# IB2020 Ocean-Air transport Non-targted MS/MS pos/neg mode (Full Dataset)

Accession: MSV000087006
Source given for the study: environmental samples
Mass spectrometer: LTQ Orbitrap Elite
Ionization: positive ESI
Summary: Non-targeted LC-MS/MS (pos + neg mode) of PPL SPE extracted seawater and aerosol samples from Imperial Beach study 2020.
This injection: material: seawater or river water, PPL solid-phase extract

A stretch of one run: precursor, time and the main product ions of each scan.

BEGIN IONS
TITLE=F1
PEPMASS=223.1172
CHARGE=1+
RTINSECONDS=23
163.0744 999
177.0898 978
135.0794 903
181.0843 902
163.1109 824
123.0802 599
166.0172 575
69.0979 532
152.0207 490
121.1286 480
END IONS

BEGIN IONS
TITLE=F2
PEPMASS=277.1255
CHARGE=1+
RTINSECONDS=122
277.1237 999
259.1137 600
END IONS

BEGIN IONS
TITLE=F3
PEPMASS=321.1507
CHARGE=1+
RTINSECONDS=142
321.1497 999
303.1399 782
304.1436 77
END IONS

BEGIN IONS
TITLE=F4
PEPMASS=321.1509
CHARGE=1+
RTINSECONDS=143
321.1498 999
303.1399 788
304.1434 75
END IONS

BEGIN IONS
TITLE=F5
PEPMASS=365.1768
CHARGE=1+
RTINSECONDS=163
365.1757 999
347.1657 436
348.1700 62
END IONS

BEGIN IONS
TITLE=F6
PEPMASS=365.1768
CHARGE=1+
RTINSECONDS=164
365.1752 999
347.1653 438
348.1698 59
END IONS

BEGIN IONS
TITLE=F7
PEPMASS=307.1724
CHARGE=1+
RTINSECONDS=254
185.1355 999
307.1716 753
186.1387 84
END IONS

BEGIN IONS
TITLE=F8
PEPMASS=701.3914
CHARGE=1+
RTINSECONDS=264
701.3888 999
END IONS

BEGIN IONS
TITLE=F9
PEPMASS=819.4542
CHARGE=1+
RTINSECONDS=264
819.4514 999
819.5811 41
819.6437 40
END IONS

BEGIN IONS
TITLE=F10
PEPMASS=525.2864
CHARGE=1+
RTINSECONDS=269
525.2847 999
524.2736 119
END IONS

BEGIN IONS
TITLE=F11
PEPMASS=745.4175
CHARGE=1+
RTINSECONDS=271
745.4156 999
745.5829 35
745.5294 34
END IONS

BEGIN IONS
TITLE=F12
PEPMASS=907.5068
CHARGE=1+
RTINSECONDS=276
907.5029 999
END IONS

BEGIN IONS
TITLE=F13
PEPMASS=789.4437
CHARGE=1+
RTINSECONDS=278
789.4402 999
789.5641 34
789.6208 32
END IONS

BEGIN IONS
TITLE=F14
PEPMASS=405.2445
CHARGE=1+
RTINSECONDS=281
405.2448 999
388.2030 36
END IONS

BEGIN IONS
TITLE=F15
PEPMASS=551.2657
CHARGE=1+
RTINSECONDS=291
551.2633 999
550.2897 108
END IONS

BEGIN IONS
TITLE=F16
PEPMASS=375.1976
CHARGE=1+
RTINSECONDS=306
375.1953 999
315.1324 13
357.1722 8
357.1302 8
344.2205 7
358.1660 6
329.1375 5
END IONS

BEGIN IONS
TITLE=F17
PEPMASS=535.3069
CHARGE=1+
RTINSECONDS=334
535.3085 999
89.0589 19
133.0849 18
463.2478 18
517.2192 17
517.1572 16
109.0638 15
163.0738 15
192.0642 15
503.1950 14
END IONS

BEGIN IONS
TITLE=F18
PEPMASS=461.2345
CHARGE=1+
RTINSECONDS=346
461.2313 999
89.0591 14
133.0852 11
443.1583 10
443.2063 7
397.1611 7
383.1451 6
161.0952 6
341.1349 6
415.2088 6
END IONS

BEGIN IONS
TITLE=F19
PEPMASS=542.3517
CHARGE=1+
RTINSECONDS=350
215.1263 999
259.1539 299
303.1772 236
116.9302 82
527.9863 72
348.0856 71
347.2073 70
114.0478 70
126.1519 69
278.6992 68
END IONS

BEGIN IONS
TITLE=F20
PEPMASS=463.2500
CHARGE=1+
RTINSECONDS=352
463.2470 999
331.1722 5
445.1810 5
END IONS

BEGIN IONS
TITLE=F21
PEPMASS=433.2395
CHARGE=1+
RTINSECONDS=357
415.1728 999
401.1597 761
309.1499 698
373.1643 614
355.1528 591
387.1785 573
327.1586 460
89.0592 435
415.2143 408
305.1553 397
END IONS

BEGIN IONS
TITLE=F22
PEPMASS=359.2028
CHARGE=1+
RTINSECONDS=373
359.2015 999
359.1656 114
358.2353 8
END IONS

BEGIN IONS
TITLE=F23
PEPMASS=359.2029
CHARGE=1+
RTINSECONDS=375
359.2019 999
341.1729 5
END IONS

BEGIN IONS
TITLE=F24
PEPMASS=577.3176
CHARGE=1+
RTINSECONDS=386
577.3163 999
END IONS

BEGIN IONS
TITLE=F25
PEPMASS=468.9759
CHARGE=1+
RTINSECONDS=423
468.9745 999
174.0663 120
169.0120 54
175.0740 48
171.1367 22
186.0146 17
342.0704 11
300.9700 10
326.9489 10
324.0605 6
END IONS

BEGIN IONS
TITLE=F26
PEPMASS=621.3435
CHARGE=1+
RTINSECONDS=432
621.3420 999
END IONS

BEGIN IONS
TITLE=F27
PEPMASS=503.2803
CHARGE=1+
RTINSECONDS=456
503.2789 999
END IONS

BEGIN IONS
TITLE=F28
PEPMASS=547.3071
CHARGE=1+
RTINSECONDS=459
547.3038 999
END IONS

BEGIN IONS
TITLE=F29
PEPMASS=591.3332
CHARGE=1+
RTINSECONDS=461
591.3314 999
END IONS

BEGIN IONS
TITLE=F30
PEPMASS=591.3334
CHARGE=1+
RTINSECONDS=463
591.3269 999
519.3100 41
520.3142 15
END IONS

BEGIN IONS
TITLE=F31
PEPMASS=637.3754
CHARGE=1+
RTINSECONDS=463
637.3693 999
636.3606 181
END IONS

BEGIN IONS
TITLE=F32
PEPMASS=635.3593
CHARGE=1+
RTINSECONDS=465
635.3574 999
184.0723 18
104.1063 8
END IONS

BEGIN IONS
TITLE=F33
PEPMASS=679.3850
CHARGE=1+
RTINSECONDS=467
679.3828 999
337.0241 9
END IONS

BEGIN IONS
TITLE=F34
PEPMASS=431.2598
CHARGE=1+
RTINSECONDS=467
431.2577 999
413.2999 8
END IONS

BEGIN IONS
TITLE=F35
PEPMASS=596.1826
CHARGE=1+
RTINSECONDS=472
309.2402 999
327.2516 249
455.1639 199
235.2044 198
271.2241 105
113.0945 90
109.0996 82
217.1925 81
95.0845 68
147.1151 62
END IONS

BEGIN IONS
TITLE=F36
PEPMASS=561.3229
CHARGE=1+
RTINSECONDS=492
561.3207 999
END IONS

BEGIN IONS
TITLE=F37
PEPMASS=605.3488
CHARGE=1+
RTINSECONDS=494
605.3478 999
END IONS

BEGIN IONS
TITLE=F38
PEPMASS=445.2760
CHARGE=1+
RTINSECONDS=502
445.2751 999
301.1604 65
155.0098 40
136.9992 21
END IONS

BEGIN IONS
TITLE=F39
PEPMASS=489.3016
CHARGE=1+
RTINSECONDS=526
489.2980 999
488.3230 139
END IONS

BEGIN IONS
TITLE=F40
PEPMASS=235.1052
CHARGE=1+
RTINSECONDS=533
235.1050 999
151.0382 563
111.0529 220
152.0414 23
END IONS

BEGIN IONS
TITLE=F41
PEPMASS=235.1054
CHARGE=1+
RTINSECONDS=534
235.1050 999
151.0383 471
111.0530 179
END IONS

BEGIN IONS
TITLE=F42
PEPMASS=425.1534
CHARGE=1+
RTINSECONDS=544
95.0845 999
109.1004 937
147.1158 892
279.2295 842
81.0689 810
135.1155 764
121.1000 712
107.0843 682
165.1258 611
173.1310 509
END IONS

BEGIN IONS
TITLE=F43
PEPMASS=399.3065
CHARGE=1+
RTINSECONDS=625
399.3085 999
231.0615 10
89.0590 9
133.0852 9
124.9991 6
END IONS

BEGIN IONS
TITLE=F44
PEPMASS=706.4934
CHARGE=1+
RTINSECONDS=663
453.2143 999
327.0763 757
579.3517 443
580.3531 347
198.9627 336
216.9727 336
454.2157 320
451.2447 306
283.2598 287
328.0780 209
END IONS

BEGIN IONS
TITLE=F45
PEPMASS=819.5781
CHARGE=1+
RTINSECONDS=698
819.5750 999
386.1743 6
635.4566 5
223.0372 5
END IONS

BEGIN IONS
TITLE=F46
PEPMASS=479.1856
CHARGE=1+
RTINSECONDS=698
451.1629 999
474.1786 866
260.1053 805
246.0896 631
274.1209 567
399.3056 525
456.1685 484
316.1672 322
232.0746 291
339.0536 269
END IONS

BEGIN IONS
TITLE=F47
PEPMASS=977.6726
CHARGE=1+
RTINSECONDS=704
977.6666 999
977.8347 43
977.9166 40
END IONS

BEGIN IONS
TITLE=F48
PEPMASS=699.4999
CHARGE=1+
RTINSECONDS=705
699.4974 999
499.3212 5
END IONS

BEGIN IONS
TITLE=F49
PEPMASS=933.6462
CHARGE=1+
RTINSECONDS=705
933.6409 999
933.8724 35
END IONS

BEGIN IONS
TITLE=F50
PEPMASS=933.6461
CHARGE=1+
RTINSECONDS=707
933.6389 999
448.8377 6
END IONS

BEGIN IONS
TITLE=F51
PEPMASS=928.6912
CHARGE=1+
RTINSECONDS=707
227.1991 999
180.2291 67
624.7182 48
140.8410 46
375.9695 45
707.8132 43
307.8919 43
79.9118 43
484.1736 42
103.0070 41
END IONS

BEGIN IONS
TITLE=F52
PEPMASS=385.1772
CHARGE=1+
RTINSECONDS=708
385.1760 999
385.2897 113
384.3148 8
END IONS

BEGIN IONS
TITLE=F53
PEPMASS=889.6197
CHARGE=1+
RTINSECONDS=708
889.6157 999
889.8330 31
END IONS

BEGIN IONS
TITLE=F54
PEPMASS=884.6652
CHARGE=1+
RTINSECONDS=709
227.1992 999
END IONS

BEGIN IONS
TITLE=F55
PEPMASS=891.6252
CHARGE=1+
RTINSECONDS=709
891.6221 999
690.4333 9
END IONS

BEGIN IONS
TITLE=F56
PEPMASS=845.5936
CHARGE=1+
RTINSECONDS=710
845.5913 999
END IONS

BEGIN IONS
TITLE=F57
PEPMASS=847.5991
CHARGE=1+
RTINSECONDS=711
845.5906 999
847.5963 929
END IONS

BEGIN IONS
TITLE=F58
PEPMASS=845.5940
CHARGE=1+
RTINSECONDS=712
845.5911 999
845.7289 36
845.7921 32
END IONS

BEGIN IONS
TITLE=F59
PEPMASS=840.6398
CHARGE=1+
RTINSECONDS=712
818.4954 999
227.1985 974
199.1409 776
789.7473 738
435.9540 707
599.0862 700
464.8214 698
133.1628 680
348.1489 669
312.0609 664
END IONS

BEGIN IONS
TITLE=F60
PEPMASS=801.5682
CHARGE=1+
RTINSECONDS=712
801.5648 999
END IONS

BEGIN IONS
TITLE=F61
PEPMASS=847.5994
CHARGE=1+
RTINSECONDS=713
847.5954 999
485.2481 67
385.1784 28
687.5869 24
69.0445 24
229.0045 21
394.7197 20
615.7750 20
318.7082 20
92.8821 20
END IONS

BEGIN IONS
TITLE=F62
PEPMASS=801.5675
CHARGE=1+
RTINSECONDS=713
801.5641 999
END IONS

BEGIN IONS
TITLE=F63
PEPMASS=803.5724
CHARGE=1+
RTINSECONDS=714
803.5707 999
801.5649 996
END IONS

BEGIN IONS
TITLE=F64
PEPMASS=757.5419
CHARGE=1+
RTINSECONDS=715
757.5383 999
557.3621 8
END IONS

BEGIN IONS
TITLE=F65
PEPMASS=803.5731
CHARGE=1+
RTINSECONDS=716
803.5715 999
441.2247 110
69.0443 49
450.8070 22
134.0122 22
548.5548 21
190.9109 21
229.7719 21
771.8135 21
617.0948 20
END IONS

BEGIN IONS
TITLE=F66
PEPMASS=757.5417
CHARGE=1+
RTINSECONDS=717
757.5383 999
757.7087 30
END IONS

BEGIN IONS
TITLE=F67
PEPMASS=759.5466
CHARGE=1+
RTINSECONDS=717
759.5441 999
757.5380 554
END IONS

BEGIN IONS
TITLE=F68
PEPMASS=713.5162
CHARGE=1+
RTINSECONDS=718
713.5132 999
513.3368 5
END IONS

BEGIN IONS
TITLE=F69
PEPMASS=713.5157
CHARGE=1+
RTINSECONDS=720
713.5123 999
713.6682 35
713.6185 33
END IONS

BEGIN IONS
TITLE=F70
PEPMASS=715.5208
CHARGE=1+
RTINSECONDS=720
715.5179 999
713.5114 199
END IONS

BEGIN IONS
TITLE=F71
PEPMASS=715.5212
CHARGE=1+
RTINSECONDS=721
715.5189 999
714.5161 819
END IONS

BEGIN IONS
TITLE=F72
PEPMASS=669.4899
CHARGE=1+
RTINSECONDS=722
669.4875 999
469.3115 6
END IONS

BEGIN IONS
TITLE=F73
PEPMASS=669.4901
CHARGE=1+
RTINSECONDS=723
669.4871 999
669.6292 30
669.5843 29
END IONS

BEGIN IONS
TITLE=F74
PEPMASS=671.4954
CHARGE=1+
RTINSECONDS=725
670.4896 999
671.4926 680
END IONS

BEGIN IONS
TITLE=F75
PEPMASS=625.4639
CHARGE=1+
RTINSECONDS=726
625.4617 999
END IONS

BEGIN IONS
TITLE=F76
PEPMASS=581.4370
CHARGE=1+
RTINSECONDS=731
581.4352 999
END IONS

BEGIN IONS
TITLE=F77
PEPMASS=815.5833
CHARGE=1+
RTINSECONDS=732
815.5797 999
615.4048 22
616.4016 8
END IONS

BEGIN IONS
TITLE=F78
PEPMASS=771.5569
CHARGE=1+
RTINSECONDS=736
771.5547 999
571.3782 24
572.3749 6
620.3719 5
END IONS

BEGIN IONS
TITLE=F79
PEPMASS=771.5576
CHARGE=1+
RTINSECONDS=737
771.5546 999
571.3781 29
572.3810 8
END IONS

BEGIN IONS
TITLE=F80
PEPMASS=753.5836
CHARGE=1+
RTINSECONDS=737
753.5803 999
227.1990 8
END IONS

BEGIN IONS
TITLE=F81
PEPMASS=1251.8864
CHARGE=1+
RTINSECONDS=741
1251.8785 999
952.6212 577
951.5983 247
1237.1072 234
227.1775 197
152.8793 171
238.2371 162
124.9547 158
504.5261 155
245.2117 153
END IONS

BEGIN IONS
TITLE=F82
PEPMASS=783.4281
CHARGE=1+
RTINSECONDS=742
555.2175 999
783.4250 474
556.2208 249
270.9845 111
273.1785 94
329.0261 49
END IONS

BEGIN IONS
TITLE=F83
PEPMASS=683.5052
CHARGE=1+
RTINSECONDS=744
683.5026 999
483.3268 17
484.3325 6
END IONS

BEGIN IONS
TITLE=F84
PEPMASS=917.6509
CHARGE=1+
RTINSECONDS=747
917.6470 999
454.6923 20
310.2822 13
483.7544 13
299.7121 12
178.8676 11
223.0220 10
114.0424 10
52.0275 10
END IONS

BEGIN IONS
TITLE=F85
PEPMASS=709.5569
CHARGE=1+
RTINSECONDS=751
709.5549 999
227.1987 5
END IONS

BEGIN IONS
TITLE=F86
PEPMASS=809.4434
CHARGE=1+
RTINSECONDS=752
555.2164 999
809.4377 738
581.2322 588
556.2203 196
270.9836 185
582.2341 125
329.0251 94
299.1933 88
273.1782 62
END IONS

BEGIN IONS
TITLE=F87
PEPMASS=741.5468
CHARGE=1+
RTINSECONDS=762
741.5438 999
541.3666 10
END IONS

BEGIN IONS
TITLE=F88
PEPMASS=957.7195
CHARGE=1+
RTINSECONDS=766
957.7150 999
657.4509 278
658.4544 119
659.4453 17
END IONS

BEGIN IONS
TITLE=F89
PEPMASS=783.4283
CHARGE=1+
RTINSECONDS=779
555.2169 999
783.4236 410
270.9843 123
273.1782 101
329.0255 65
556.2226 45
END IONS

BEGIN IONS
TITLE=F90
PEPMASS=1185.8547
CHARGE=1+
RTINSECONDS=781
1185.8477 999
227.1991 298
309.2769 280
283.2617 74
468.2413 36
310.2844 28
1142.5229 25
610.6236 25
65.9985 24
325.9025 24
END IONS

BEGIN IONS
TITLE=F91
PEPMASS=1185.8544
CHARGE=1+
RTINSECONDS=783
1185.8502 999
168.8408 80
54.0481 56
569.9813 53
286.8670 51
730.7689 51
259.0271 49
157.0553 46
321.0441 46
78.0081 46
END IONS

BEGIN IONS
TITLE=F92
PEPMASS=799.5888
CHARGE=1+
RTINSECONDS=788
799.5849 999
571.3782 22
599.4091 21
184.0707 7
572.3715 7
END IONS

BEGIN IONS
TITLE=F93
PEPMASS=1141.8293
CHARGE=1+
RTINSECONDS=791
1141.8235 999
602.1502 15
776.8811 14
709.4155 14
227.1983 14
634.9781 14
614.5757 14
1054.5375 14
324.3148 14
359.3041 14
END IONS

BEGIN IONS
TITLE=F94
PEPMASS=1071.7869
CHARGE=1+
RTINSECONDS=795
1071.7815 999
719.2947 11
364.0576 11
95.0655 10
133.0862 10
837.8198 10
74.0408 9
74.0376 9
88.9509 9
99.0880 8
END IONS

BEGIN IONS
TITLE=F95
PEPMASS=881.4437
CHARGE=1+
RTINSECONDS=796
603.2173 999
605.2324 703
881.4424 635
270.9841 293
604.2205 178
329.0259 171
321.1776 154
323.1933 140
606.2357 133
619.4368 102
END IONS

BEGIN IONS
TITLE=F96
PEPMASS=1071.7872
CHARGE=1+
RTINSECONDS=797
1071.7803 999
822.4398 19
668.0129 13
321.2781 13
352.1679 12
659.0378 12
367.1460 12
591.9124 12
617.6993 12
512.3028 12
END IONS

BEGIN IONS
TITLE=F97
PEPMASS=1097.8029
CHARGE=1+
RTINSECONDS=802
1097.7976 999
505.6927 9
254.8469 7
427.1601 7
290.8269 7
260.0687 6
97.0276 6
980.7164 6
73.0034 6
394.9414 6
END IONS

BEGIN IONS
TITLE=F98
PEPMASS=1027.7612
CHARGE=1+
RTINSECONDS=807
1027.7562 999
313.2305 8
817.9020 7
769.2778 7
520.8556 7
535.1794 7
959.6775 7
796.1775 7
109.9419 7
185.0242 7
END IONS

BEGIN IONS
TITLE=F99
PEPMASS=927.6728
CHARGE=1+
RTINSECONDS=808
927.6677 999
227.1987 8
715.6834 7
341.3929 7
615.6569 7
580.8998 7
207.2565 7
254.8763 7
167.8439 7
252.2534 7
END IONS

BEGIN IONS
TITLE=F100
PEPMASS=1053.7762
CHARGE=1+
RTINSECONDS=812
1053.7710 999
467.2732 7
638.3393 6
936.5842 6
349.1863 6
870.8703 6
831.8400 6
518.1141 6
518.3676 6
208.0212 6
END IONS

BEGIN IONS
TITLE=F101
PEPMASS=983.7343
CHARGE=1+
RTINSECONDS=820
983.7301 999
128.0451 6
427.5149 6
385.8429 6
206.1379 6
184.0656 6
201.0623 6
645.3544 6
446.8571 5
END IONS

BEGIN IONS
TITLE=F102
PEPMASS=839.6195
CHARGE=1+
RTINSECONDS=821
839.6160 999
227.1986 27
576.4079 16
614.4770 9
575.4044 7
387.9848 6
638.9828 6
807.8460 6
376.2490 5
518.2166 5
END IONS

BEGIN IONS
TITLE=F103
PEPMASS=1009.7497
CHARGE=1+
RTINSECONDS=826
1009.7449 999
1009.9238 46
1010.0061 34
END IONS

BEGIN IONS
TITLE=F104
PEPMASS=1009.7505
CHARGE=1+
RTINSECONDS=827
1009.7456 999
1009.9235 40
1010.0063 37
END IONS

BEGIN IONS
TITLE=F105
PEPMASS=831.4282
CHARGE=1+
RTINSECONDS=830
555.2172 999
831.4236 709
603.2170 621
270.9842 228
556.2201 223
604.2195 183
321.1783 127
329.0255 107
273.1785 89
355.0675 55
END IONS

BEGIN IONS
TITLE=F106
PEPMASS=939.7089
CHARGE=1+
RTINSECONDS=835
939.7045 999
374.7531 6
668.3374 6
478.7436 6
130.1728 6
359.3375 6
574.0042 6
109.9993 6
572.2808 6
360.3886 5
END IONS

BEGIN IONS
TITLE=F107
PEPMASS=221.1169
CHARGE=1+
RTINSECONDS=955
221.1139 999
179.1055 180
165.0537 169
175.1107 107
203.1045 104
175.0739 94
161.0954 79
193.0846 66
133.0998 59
175.1472 57
END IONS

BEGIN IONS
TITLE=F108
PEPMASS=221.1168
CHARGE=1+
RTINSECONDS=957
221.1140 999
165.0537 225
179.1049 168
203.1046 105
175.1105 96
161.0954 91
175.0744 76
121.0642 63
193.0849 61
203.0695 52
END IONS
